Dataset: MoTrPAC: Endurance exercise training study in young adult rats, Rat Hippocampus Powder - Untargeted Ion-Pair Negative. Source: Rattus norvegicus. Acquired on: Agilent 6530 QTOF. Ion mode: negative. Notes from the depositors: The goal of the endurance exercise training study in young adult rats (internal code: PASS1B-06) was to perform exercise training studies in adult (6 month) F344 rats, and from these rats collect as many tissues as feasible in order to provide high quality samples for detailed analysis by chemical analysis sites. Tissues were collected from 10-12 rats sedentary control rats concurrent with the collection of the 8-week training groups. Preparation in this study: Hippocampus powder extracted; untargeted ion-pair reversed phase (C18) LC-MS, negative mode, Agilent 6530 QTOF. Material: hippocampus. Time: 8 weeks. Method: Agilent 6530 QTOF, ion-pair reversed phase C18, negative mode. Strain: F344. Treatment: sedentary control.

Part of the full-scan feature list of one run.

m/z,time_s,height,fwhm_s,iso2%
299.006,155,1.9e3,17,-
714.958,155,1.4e3,13,-
620.998,156,1.7e3,13,-
523.011,156,1.5e3,5,-
720.975,156,1.2e3,13,-
738.952,156,1.1e3,8,-
560.982,156,1.0e3,9,-
556.970,157,2.6e3,19,-
638.971,157,2.1e3,14,-
562.986,157,1.5e3,10,-
554.964,157,1.3e3,7,-
580.986,157,1.3e3,9,-
596.953,157,1.2e3,17,-
618.920,157,1.1e3,7,-
660.935,157,1.0e3,11,-
627.017,157,1.0e3,11,-
814.930,157,1.0e3,10,-
614.921,157,1.0e3,17,-
722.950,157,9.7e2,8,-
216.854,158,2.7e3,45,-
463.011,158,1.9e3,18,-
474.967,158,1.9e3,25,-
598.953,158,1.4e3,20,-
374.992,158,1.3e3,25,-
656.948,158,1.2e3,15,-
720.967,158,1.2e3,13,-
576.943,158,1.1e3,10,-
734.925,158,1.1e3,5,-
564.978,158,9.8e2,9,-
480.984,159,1.7e3,25,-
456.994,159,1.5e3,22,-
640.965,159,1.2e3,11,-
422.996,160,9.8e2,11,-
511.951,160,9.5e2,12,-
545.016,161,1.6e3,10,-
381.007,161,1.5e3,19,-
574.947,161,1.4e3,17,-
592.937,161,1.2e3,10,-
392.965,161,1.2e3,14,-
558.961,161,1.1e3,16,-
516.953,161,1.1e3,15,-
600.957,161,1.0e3,11,-
550.890,161,1.0e3,22,-
1038.932,162,1.9e3,70,-
732.930,162,9.5e2,16,-
632.884,164,9.7e2,6,-
576.937,165,9.5e2,8,-
532.920,166,1.2e3,13,-
129.061,179,1.1e3,9,-
117.929,181,1.2e3,11,-
556.975,186,1.4e3,6,-
480.985,187,1.7e3,19,-
698.935,189,1.0e3,8,-
130.945,190,1.5e3,36,-
234.976,190,1.4e3,22,-
434.952,192,9.9e2,17,-
516.955,193,1.6e3,18,-
498.983,193,1.3e3,26,-
422.998,193,1.1e3,22,-
580.983,193,1.0e3,24,-
159.940,194,1.1e3,32,-
558.966,194,9.6e2,18,-
392.963,195,1.3e3,5,-
576.942,195,1.0e3,19,-
538.998,195,9.5e2,24,-
217.854,196,9.7e2,11,-
518.951,197,1.0e3,22,-
398.981,197,9.5e2,16,-
592.936,198,1.1e3,15,-
593.947,198,9.6e2,6,-
1051.946,199,1.3e3,25,-
505.001,199,1.1e3,33,-
616.916,199,1.0e3,11,-
529.923,199,9.9e2,29,-
199.851,201,1.3e3,16,-
429.948,203,1.2e3,23,-
1079.941,204,1.4e3,29,-
117.928,204,1.1e3,22,-
435.965,205,1.0e3,15,-
217.003,206,1.9e3,34,-
658.938,206,1.0e3,29,-
422.997,210,1.2e3,5,-
511.952,210,1.0e3,12,-
552.879,210,9.7e2,10,-
598.957,211,1.3e3,29,-
141.017,211,9.9e2,14,-
102.976,213,1.4e3,16,-
966.001,213,9.8e2,38,-
637.078,214,9.5e2,6,-
436.108,215,2.7e3,8,-
535.154,215,2.5e3,9,-
636.071,215,1.4e3,4,-
522.063,215,1.2e3,3,-
467.038,215,1.2e3,7,-
337.063,216,1.5e3,8,-
639.083,216,1.2e3,7,-
267.073,217,2.3e3,20,-
349.019,220,2.2e3,24,-
332.050,221,1.4e3,12,-
165.960,221,1.3e3,16,-
133.924,222,1.8e3,8,-
98.025,222,1.6e3,10,-
617.099,222,1.2e3,20,-
247.973,222,1.1e3,21,-
243.977,223,1.3e3,15,-
133.922,224,1.0e3,10,-
185.971,225,1.2e3,15,-
293.098,225,1.2e3,7,-
351.015,225,1.1e3,20,-
315.081,226,3.4e3,31,-
246.973,226,3.3e3,23,-
478.099,226,1.3e3,14,-
213.967,226,1.0e3,15,-
227.961,227,4.0e3,18,-
181.976,227,1.7e3,12,-
100.934,229,3.2e3,19,-
117.931,229,9.8e2,6,-
130.931,229,9.5e2,5,-
678.063,236,1.8e3,19,-
516.049,236,1.2e3,18,-
540.036,236,9.7e2,17,-
715.012,238,1.0e3,14,-
534.020,238,9.5e2,14,-
500.080,239,1.5e3,12,-
718.018,239,1.3e3,8,-
700.046,239,1.3e3,19,-
703.053,239,1.2e3,11,-
716.013,240,9.8e2,9,-
707.063,240,9.5e2,12,-
728.044,241,1.0e3,4,-
515.046,242,1.9e3,20,-
346.010,242,1.9e3,10,-
522.064,242,1.1e3,7,-
982.997,242,1.0e3,22,-
907.029,242,9.7e2,10,88
739.999,242,9.5e2,8,-
429.138,243,2.6e3,10,-
353.028,243,1.8e3,33,-
537.028,243,1.3e3,15,-
722.028,244,1.3e3,14,-
451.120,246,1.4e3,7,-
1116.001,246,1.0e3,13,-
712.228,247,1.1e3,10,-
234.976,248,1.2e3,6,-
102.976,248,1.2e3,11,-
683.111,248,1.0e3,14,-
1080.948,249,1.0e3,7,-
216.854,250,1.6e3,5,-
565.176,250,1.2e3,10,-
199.852,250,1.2e3,12,-
117.929,250,9.9e2,13,-
118.926,250,9.8e2,4,-
437.104,251,1.3e3,4,-
586.107,253,1.2e3,9,-
698.213,254,2.7e3,6,-
626.061,254,9.5e2,7,-
415.122,255,2.7e3,8,-
601.068,255,1.1e3,8,-
113.926,257,1.4e3,3,-
437.055,257,1.3e3,11,-
169.955,257,1.2e3,7,-
125.966,258,3.3e3,9,-
320.988,258,2.5e3,7,-
88.041,258,1.2e3,10,-
100.934,259,4.1e3,8,-
318.987,259,2.0e3,10,-
317.980,259,1.5e3,18,-
303.015,259,1.3e3,13,-
637.973,259,1.1e3,5,-
458.035,259,1.1e3,12,-
622.003,260,1.8e3,9,-
144.977,260,1.5e3,6,-
1053.027,260,1.2e3,14,-
117.921,260,1.0e3,8,-
472.999,261,1.6e3,10,-
322.982,261,1.4e3,6,-
639.975,261,1.0e3,11,-
643.984,262,9.6e2,15,-
442.069,263,1.4e3,14,-
309.031,264,1.0e3,12,-
498.171,266,2.6e3,9,-
498.174,267,2.0e3,6,-
365.136,268,2.5e3,10,-
214.954,270,9.5e2,4,-
216.854,274,1.4e3,20,-
194.906,276,9.9e2,13,-
982.997,278,1.4e3,27,-
117.929,278,1.2e3,24,-
199.852,280,1.8e3,19,-
445.093,280,1.4e3,7,-
442.084,280,1.4e3,11,-
351.133,280,1.3e3,8,-
291.990,280,9.8e2,24,-
404.065,281,1.2e3,14,-
372.992,281,1.1e3,6,-
337.025,282,1.5e3,11,-
427.117,282,1.0e3,8,-
422.036,282,1.0e3,17,-
451.113,282,9.6e2,5,-
164.073,285,1.2e3,8,-
